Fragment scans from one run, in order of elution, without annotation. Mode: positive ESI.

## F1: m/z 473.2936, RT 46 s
59.063 100
467.184 52
460.270 11
415.211 11
443.206 9

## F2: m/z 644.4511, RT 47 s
230.248 100
473.264 62
644.455 25
451.160 17
493.208 17
467.185 6
395.097 5
331.130 4

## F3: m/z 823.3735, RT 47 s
437.193 100
823.379 55
409.174 18
230.248 11
473.264 6
644.451 4

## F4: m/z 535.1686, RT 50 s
453.168 100
535.167 15
487.280 14
475.148 9
437.196 5

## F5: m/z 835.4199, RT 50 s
421.219 100
835.415 66
437.195 64
453.168 47
535.326 11
535.171 9
475.151 6
420.193 5
439.233 5
487.281 4

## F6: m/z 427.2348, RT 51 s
59.063 100
407.179 74
427.235 64
133.065 46
407.141 43
413.193 32
279.122 30
263.128 11
407.275 7
413.331 6

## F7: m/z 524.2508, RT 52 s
451.163 100
449.148 34
395.101 16
524.257 16
393.085 14
331.130 11
387.191 8
433.152 8
507.227 6
377.090 5

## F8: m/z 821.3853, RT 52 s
437.193 100
451.165 99
407.181 77
453.167 74
821.377 55
395.101 19
524.260 15
331.131 14
387.193 10
433.153 10

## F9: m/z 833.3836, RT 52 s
437.193 100
407.182 72
419.183 63
453.166 63
821.384 38
451.163 18
833.389 18
435.157 7

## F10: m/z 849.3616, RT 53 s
435.157 100
437.191 48
419.182 38
453.164 23
407.183 11
833.386 11
821.381 9
416.212 8
417.217 8
415.210 4

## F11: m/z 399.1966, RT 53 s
381.110 100
343.131 26
399.197 19
119.086 12
163.076 6
287.068 5
317.114 4

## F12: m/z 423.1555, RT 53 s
423.157 100
381.110 59
343.130 25
399.196 19
287.067 5
399.260 4
406.166 4
350.102 4
227.049 3
317.118 3

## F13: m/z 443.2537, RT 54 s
435.159 100
423.158 27
59.064 16
443.252 14
381.112 11
343.130 5
418.221 4
119.086 4

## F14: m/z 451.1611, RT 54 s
435.157 100
451.163 68
443.257 27
423.157 26
395.101 13
331.133 9
381.107 8
434.181 8
377.094 5
387.194 4

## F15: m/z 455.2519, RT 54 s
455.253 100
451.164 59
435.157 48
59.063 46
423.159 14
395.102 11
443.255 11
331.130 10
434.180 6
433.154 5

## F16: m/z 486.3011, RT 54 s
455.169 100
455.254 65
486.296 18
451.169 17
435.158 14
88.113 11
443.250 5
423.155 4
395.100 4

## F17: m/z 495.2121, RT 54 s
495.213 100
455.168 46
455.255 32
486.303 13
435.157 10
451.162 10

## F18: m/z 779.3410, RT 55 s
437.193 100
365.136 80
495.212 48
450.151 34
779.337 23
523.260 16
455.168 12
394.089 10
455.254 10
449.147 7

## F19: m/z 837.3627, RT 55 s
437.192 100
453.166 70
365.137 66
423.156 47
495.209 42
779.337 24
450.153 9
652.539 8

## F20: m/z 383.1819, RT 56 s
365.137 100
163.075 12
343.156 8

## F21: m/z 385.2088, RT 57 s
133.065 100
365.137 82
251.128 29
383.332 18
383.110 10
343.156 6
163.076 4
301.144 4

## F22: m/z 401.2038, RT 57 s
365.133 100
59.063 86
133.065 69
251.128 41
401.209 32
383.333 19
88.114 9
385.199 9
383.108 8
343.155 5

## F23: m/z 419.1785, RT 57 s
419.184 100
365.136 45
401.205 33
251.127 20
383.327 9
385.292 7
133.066 6
383.121 5
301.143 4
384.178 4

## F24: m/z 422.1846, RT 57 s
419.183 100
405.160 40
349.096 38
365.135 27
422.188 25
401.206 19
251.126 12
293.036 8
383.335 7
175.014 6

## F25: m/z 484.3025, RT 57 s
88.113 100
484.304 94
419.181 73
349.096 48
405.162 46
430.260 38
422.188 28
365.136 23
133.066 14
401.211 11

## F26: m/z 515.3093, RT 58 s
515.312 100
59.064 19
484.306 12
419.186 5
405.159 3
349.095 3
430.261 2
484.385 2
422.190 2
365.140 2

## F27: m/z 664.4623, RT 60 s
664.462 100
453.168 37
485.286 27
647.432 13
485.386 7
351.098 5
352.104 4
277.220 4
133.086 4
233.191 2

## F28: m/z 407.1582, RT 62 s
351.097 100
335.123 83
407.164 45
318.298 23
321.239 13
256.263 5
351.218 4

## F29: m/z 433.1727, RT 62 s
416.217 100
351.099 96
119.086 77
335.125 73
120.090 41
135.080 36
407.180 31
407.150 29
318.300 21
136.084 17

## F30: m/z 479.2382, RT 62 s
416.215 100
351.100 53
479.240 50
335.125 36
407.177 32
433.167 14
419.192 14
318.304 12
433.233 12
135.081 9

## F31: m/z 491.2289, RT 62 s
479.327 100
479.240 90
416.215 86
351.099 57
419.188 29
335.126 28
491.231 26
407.184 19
433.237 18
407.147 17

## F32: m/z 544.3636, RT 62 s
544.356 100
479.321 96
479.240 80
416.218 74
88.113 58
351.097 38
419.182 30
491.241 29
335.124 23
184.074 20

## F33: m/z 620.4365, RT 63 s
620.433 100
544.358 51
479.322 35
479.239 29
416.217 27
491.242 13
184.074 12
351.096 10
603.413 9
419.186 9

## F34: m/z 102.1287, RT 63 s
60.047 100
102.129 63
60.083 28

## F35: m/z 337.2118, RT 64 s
59.063 100
337.216 49
133.065 23
309.207 8
159.116 7
187.111 6
309.238 6

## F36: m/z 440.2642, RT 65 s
398.206 100
426.288 40
423.331 39
398.327 31
283.177 25
409.279 17
337.212 17
133.087 15
264.133 12
198.992 12

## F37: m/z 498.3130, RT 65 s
440.355 100
398.203 55
423.332 54
283.176 35
440.276 24
440.302 21
398.331 21
198.990 20
440.190 14
426.273 13

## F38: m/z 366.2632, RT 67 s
88.113 100
317.114 36
299.257 32
301.142 21
300.263 12
366.266 9
281.247 5
263.239 4

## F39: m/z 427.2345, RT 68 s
313.119 100
59.063 64
386.211 51
369.198 45
317.115 37
215.143 34
299.260 33
219.139 26
173.133 20
371.201 16

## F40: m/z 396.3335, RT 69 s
274.275 100
151.029 37
150.027 28
149.024 24
379.302 11
396.333 8
281.161 8
256.262 7
239.148 6
133.084 4

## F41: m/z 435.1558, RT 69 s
435.157 100
399.250 100
299.163 27
274.275 21
199.072 16
399.203 11
379.308 10
399.326 8
317.116 7

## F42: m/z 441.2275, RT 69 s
435.155 100
399.252 56
299.163 18
274.276 16
399.207 11
119.086 7
317.119 6
199.074 6
59.062 6
396.338 5

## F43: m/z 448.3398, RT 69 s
448.342 100
435.157 26
399.251 14
399.209 3
299.160 3
441.355 3
274.276 2
441.229 2
85.031 2
399.334 1

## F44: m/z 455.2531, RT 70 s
448.343 100
59.063 21
435.161 15
455.252 13
399.250 9

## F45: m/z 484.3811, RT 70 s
448.341 100
484.380 21
455.257 20
435.160 18
455.169 17
467.362 8
399.245 6
88.114 5

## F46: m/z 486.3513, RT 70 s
448.343 100
484.385 36
455.258 19
435.157 17
455.172 16
88.114 15
467.358 15
486.354 14
399.248 12
327.201 6

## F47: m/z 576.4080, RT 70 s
576.410 100
548.277 84
448.342 47
488.361 46
505.236 30
415.213 28
471.334 27
484.383 23
559.378 13
407.252 13

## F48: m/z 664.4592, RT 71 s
576.411 100
548.277 56
448.343 27
488.358 27
415.208 21
559.385 21
505.237 15
471.334 13
484.387 10
277.219 8

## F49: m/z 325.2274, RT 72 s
325.230 100
149.024 65
150.027 55
176.107 53
272.257 51
251.202 29
212.237 23
191.180 22
280.163 18
279.231 14

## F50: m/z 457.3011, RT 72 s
397.202 100
207.100 27
263.128 23
135.080 14
59.064 11
133.066 9
199.111 5
161.133 5
119.087 5

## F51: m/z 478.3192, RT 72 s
472.340 100
397.203 71
478.319 40
455.243 24
457.297 22
263.126 14
207.101 6
457.354 5
337.273 4
161.134 4

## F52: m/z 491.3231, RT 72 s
491.323 100
472.342 71
478.319 67
397.200 62
184.072 20
457.293 18
455.237 15
263.128 8
207.102 5
455.275 5

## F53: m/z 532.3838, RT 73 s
520.338 100
529.326 65
491.323 42
532.376 41
184.074 41
472.345 18
478.314 10
397.204 10
515.357 9
529.403 6

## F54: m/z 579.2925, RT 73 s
544.338 100
184.073 76
301.140 31
520.340 15
529.322 10
532.377 7
491.324 6
579.287 6
515.352 4

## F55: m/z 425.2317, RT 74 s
419.181 100
133.064 98
231.101 20
425.231 15
291.255 15
291.161 13
419.281 9
187.112 9
249.109 8
419.256 8

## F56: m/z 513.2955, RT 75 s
449.344 100
449.185 30
513.295 21
442.360 16
419.178 12
243.019 8
425.318 7
425.349 7
59.063 6
449.301 6

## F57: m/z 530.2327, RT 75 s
530.233 100
449.344 62
513.301 20
449.184 19
442.348 11
419.186 7
88.113 6
389.265 5
449.288 4
425.349 4

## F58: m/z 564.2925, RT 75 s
530.234 100
449.348 23
530.329 18
413.198 12
133.065 10
513.302 10
389.269 6
449.193 6
442.354 6
547.273 5

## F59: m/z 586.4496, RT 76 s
568.339 100
184.073 36
586.447 17
550.330 8
530.234 7

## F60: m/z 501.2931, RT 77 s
501.298 100
481.198 90
498.399 74
59.064 73
371.195 42
431.177 37
249.113 29
327.199 23
498.329 16
375.112 12

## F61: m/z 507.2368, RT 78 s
501.297 100
481.199 67
498.401 47
371.203 32
507.244 22
59.064 20
431.177 19
501.379 18
327.207 18
249.112 16

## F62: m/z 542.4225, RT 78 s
385.274 100
526.294 88
542.427 30
371.226 10
508.285 7
501.294 5
481.199 4
133.086 4

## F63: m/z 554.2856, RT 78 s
385.274 100
526.290 98
542.426 51
413.265 44
554.288 34
371.227 16
542.340 13
525.393 11
508.280 6
501.296 5

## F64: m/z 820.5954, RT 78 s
820.599 100
610.350 80
184.074 42
526.295 29
385.277 21
413.270 18
542.428 14
554.296 13
635.386 8
133.086 6

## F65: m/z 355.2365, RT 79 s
332.333 100
59.063 22
355.239 16
327.079 15
240.269 14
149.061 10
310.235 5
327.242 5
133.064 5
332.240 5

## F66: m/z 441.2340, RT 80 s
149.023 100
332.332 90
59.064 32
355.233 17
240.270 15
391.291 14
327.075 14
167.035 12
119.088 8
355.174 8

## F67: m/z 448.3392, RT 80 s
431.174 100
448.341 70
332.332 27
149.023 18
375.115 16
223.052 10
441.249 9
391.283 9
441.326 6
355.232 6

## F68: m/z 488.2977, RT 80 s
431.174 100
448.344 66
119.086 54
471.277 34
415.212 25
488.301 17
135.081 17
375.112 16
332.329 14
319.052 9

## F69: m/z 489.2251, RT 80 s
431.176 100
448.337 78
489.228 68
471.277 60
59.064 58
415.217 55
119.085 32
375.113 20
135.080 19
472.279 18

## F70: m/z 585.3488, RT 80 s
585.349 100
431.176 91
489.227 74
448.341 67
415.210 65
471.274 57
472.278 30
59.062 25
488.294 21
332.332 16

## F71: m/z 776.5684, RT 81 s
732.547 100
776.572 88
634.451 21
547.334 14
590.423 11
591.359 10
133.085 6
177.111 5
617.427 4

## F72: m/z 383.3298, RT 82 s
358.368 100
383.330 32
309.206 27
281.210 13
301.144 11
358.259 8
341.095 7
253.143 6
221.119 6
337.215 5

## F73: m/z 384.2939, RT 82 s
358.367 100
309.208 25
301.137 23
367.269 16
281.215 13
341.100 10
253.143 8
302.144 7
384.295 7
193.122 6

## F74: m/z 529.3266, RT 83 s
184.073 100
496.338 97
400.342 37
529.324 27
59.064 10
478.334 6
383.332 5
358.371 5

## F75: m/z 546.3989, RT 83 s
546.394 100
496.336 77
184.072 49
529.363 45
400.341 26
529.325 16
403.233 9
133.086 8
291.230 7
247.206 3

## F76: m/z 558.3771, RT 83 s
546.395 100
529.368 36
496.335 29
184.073 24
400.339 10
529.314 8
558.384 8
291.233 7
403.228 6

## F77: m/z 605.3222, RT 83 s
546.398 100
605.322 90
529.368 47
496.337 46
59.063 26
558.400 16
400.335 16
184.072 15
546.343 13
291.236 8

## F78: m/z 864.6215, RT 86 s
644.493 100
864.626 54
678.479 29
459.279 21
600.468 19
415.258 5

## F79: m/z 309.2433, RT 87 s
251.186 100
149.023 46
309.240 41
59.056 37
251.042 21
251.134 21
121.028 20
133.064 18
149.061 14
135.118 10

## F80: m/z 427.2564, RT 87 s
413.267 100
413.319 62
413.181 49
325.269 38
369.200 37
369.305 29
369.137 29
119.087 26
59.063 25
343.212 23

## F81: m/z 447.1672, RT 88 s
431.174 100
447.167 38
303.185 18
223.051 14
375.117 13
285.174 12
413.264 12
431.275 9
279.118 7
345.194 7

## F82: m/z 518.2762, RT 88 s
459.248 100
441.322 46
458.352 41
431.173 36
447.168 31
315.180 24
159.066 23
381.298 18
146.982 17
313.276 14

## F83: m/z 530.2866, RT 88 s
518.324 100
459.248 49
441.325 11
458.349 8
431.173 7
313.276 7
381.304 7
530.292 7
389.268 5
146.983 4

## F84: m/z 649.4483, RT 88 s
518.323 100
649.445 74
459.250 40
458.348 11
530.294 10
389.267 8
447.170 7
313.277 6
441.319 6
530.329 6

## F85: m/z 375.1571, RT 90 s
314.342 100
332.330 54
335.124 46
157.101 27
173.058 26
273.175 20
142.078 13
335.258 10
297.240 9
279.231 9

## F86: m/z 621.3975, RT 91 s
621.395 100
556.440 69
301.141 24
590.423 23
371.226 17
579.368 8
522.355 7
573.387 6
579.320 4
539.410 3

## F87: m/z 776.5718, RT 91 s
732.545 100
776.571 43
621.391 23
547.328 18
556.438 7
177.111 4
621.268 4

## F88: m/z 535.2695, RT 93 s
496.339 100
184.073 40
478.331 13

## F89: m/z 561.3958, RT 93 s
496.337 100
561.393 85
546.395 23
184.073 14
546.351 13
535.284 12
478.328 11
529.365 6
535.412 5
535.331 5

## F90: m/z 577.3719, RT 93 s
577.367 100
561.393 90
496.336 54
546.395 11
561.301 10
535.341 7
478.330 7
546.350 7
535.268 5
529.382 5

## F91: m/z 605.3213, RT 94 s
577.368 100
561.396 49
496.336 28
605.315 26
546.391 9
59.064 4

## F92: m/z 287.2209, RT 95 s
261.238 100
278.211 32
278.272 18
176.022 16
261.126 9
59.063 7
228.222 7
195.025 6
170.101 6
261.107 5

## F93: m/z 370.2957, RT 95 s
346.274 100
157.101 61
227.127 17
142.078 14
199.168 11
203.144 11
370.292 10
121.065 6
261.247 6
287.218 6

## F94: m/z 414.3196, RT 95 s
346.276 100
157.100 73
397.297 31
271.153 26
414.320 24
142.078 22
227.127 20
203.143 12
165.090 12
121.065 10

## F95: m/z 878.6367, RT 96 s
644.494 100
600.468 42
878.643 38
459.279 22
415.253 9
133.086 4
177.112 4

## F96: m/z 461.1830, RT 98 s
454.294 100
313.274 80
445.292 75
444.366 62
445.191 60
454.174 27
445.369 24
389.128 20
436.275 18
223.049 13

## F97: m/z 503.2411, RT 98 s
497.344 100
499.197 81
457.152 34
503.243 14
479.334 9
184.073 9
499.339 9
59.062 8
250.986 5

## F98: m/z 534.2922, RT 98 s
497.342 100
499.197 76
534.290 34
457.153 27
503.245 25
475.223 10
503.368 10
499.349 7
503.322 6
479.328 6

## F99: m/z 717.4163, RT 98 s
717.414 100
534.345 49
533.289 49
497.343 36
550.316 33
534.300 30
499.198 27
534.411 25
389.190 16
457.150 14

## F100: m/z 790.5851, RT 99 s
746.563 100
790.589 99
547.334 16
717.411 15
591.360 11
133.087 5
177.112 5

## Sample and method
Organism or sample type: Mus musculus
Run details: material: retinal tissue; method: QTOF positive mode; sex: male; time: 1 year old; genotype: ABCA1/ABCG1 double knockout, RPE specific (Tyrosinase Cre)
Title: Metabolomics Workbench ST000681 - GNPS - Retinal tissue knockout to study efflux of cholesterol (AGCA1/G1 double KO - TY and LysM cre)
